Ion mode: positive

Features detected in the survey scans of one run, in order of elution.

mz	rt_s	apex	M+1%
225.914	644	3.0e3	-
338.901	644	2.9e3	-
199.982	645	3.3e3	-
302.925	646	5.5e3	-
165.047	646	3.0e3	-
90.008	647	2.7e3	-
195.956	647	3.5e3	-
261.895	647	4.3e3	-
195.961	649	4.5e3	-
257.979	649	4.0e3	-
279.092	650	6.2e3	23
277.870	650	2.7e3	-
217.994	650	2.9e3	-
234.946	651	3.8e3	-
305.902	652	3.2e3	-
320.828	652	2.7e3	-
218.974	652	7.8e3	-
236.939	652	5.2e3	-
318.898	653	6.2e3	10
259.895	653	1.0e4	-
199.976	654	3.1e3	-
152.994	655	4.6e3	-
246.864	655	3.6e3	-
166.469	655	2.6e3	-
259.892	655	1.0e4	-
155.990	655	5.7e3	-
334.870	655	5.0e3	-
215.927	655	2.6e3	-
336.909	656	6.2e3	-
274.958	657	2.7e3	-
239.969	657	2.6e3	-
234.946	658	4.1e3	-
260.922	658	6.2e3	-
323.878	658	3.4e3	-
145.955	658	3.3e3	-
217.994	659	3.4e3	-
236.070	659	1.1e4	-
295.880	659	3.2e3	-
307.904	659	3.8e3	-
177.951	660	6.3e3	-
260.925	660	5.5e3	-
88.953	660	2.1e4	-
198.941	660	1.4e4	-
77.039	660	9.1e3	-
280.099	660	8.2e3	-
100.113	660	7.4e3	-
220.874	660	6.1e3	-
187.927	660	4.2e3	-
480.794	660	3.3e3	-
317.056	660	2.8e3	-
236.939	660	6.0e3	-
252.958	660	3.0e3	-
279.910	661	3.5e3	-
352.881	663	2.9e3	-
190.966	663	3.0e3	-
355.041	663	2.6e3	-
234.946	663	3.5e3	-
305.900	664	7.9e3	-
290.941	665	4.0e3	-
217.994	665	3.7e3	-
142.972	666	7.3e3	-
142.963	667	7.2e3	-
195.959	667	6.1e3	-
274.958	667	3.0e3	-
257.975	668	5.0e3	-
234.949	668	2.9e3	-
169.048	668	3.5e3	-
355.038	669	2.6e3	-
111.983	670	5.5e3	-
257.979	671	5.6e3	-
216.089	671	2.9e3	-
111.968	672	5.5e3	-
234.949	672	2.6e3	-
236.939	672	5.2e3	-
220.166	673	3.0e3	-
279.907	674	4.4e3	-
155.975	674	4.0e3	-
146.979	676	2.8e3	-
254.997	677	4.9e3	-
217.997	678	2.9e3	-
146.978	678	2.6e3	-
325.915	679	3.8e3	-
217.994	680	3.2e3	-
279.907	681	4.8e3	-
236.939	681	4.7e3	-
274.958	681	3.5e3	-
155.976	682	3.8e3	-
216.089	682	2.8e3	-
259.895	683	2.9e3	-
108.536	685	4.1e3	-
220.169	685	3.2e3	-
231.904	686	2.9e3	-
247.891	686	2.6e3	-
257.979	686	8.6e3	-
195.962	687	5.2e3	-
298.043	688	4.8e3	-
111.984	688	3.1e3	-
236.939	689	4.0e3	-
255.942	690	8.8e3	-
88.953	690	1.9e4	-
299.049	690	1.4e4	-
198.941	690	1.4e4	-
77.039	690	1.3e4	-
100.112	690	8.5e3	-
350.834	690	8.3e3	-
368.847	690	6.1e3	-
297.925	690	5.8e3	-
187.926	690	3.7e3	-
464.811	690	3.3e3	-
135.119	690	2.7e3	-
271.916	690	1.1e4	-
276.895	690	3.2e3	-
217.994	690	3.0e3	-
254.997	691	4.7e3	-
231.907	691	3.0e3	-
255.945	691	9.9e3	-
272.933	693	3.5e3	-
236.939	693	3.6e3	-
216.089	694	3.1e3	-
260.922	695	3.2e3	-
239.966	695	2.9e3	-
255.942	696	9.4e3	-
220.169	697	3.5e3	-
307.910	698	2.8e3	-
255.945	698	8.5e3	13
255.942	700	9.1e3	-
257.979	700	1.0e4	-
271.916	701	8.2e3	-
255.000	701	4.4e3	-
307.904	701	2.8e3	-
239.966	702	3.1e3	-
155.976	702	2.7e3	-
220.166	703	3.4e3	-
216.083	703	2.9e3	-
274.958	704	3.7e3	-
231.904	704	3.3e3	-
216.089	705	2.9e3	-
257.975	706	1.0e4	-
236.939	707	3.5e3	-
254.997	707	4.2e3	-
274.965	707	4.0e3	-
220.169	708	3.6e3	-
257.979	708	1.0e4	-
255.945	709	8.6e3	14
357.080	709	3.3e3	-
271.916	710	6.8e3	-
216.083	711	3.0e3	-
275.987	711	2.8e3	-
275.984	713	2.6e3	-
236.939	713	3.9e3	-
111.009	713	2.9e3	-
220.166	714	3.3e3	17
254.997	714	4.6e3	-
241.995	716	2.7e3	-
255.945	718	8.4e3	-
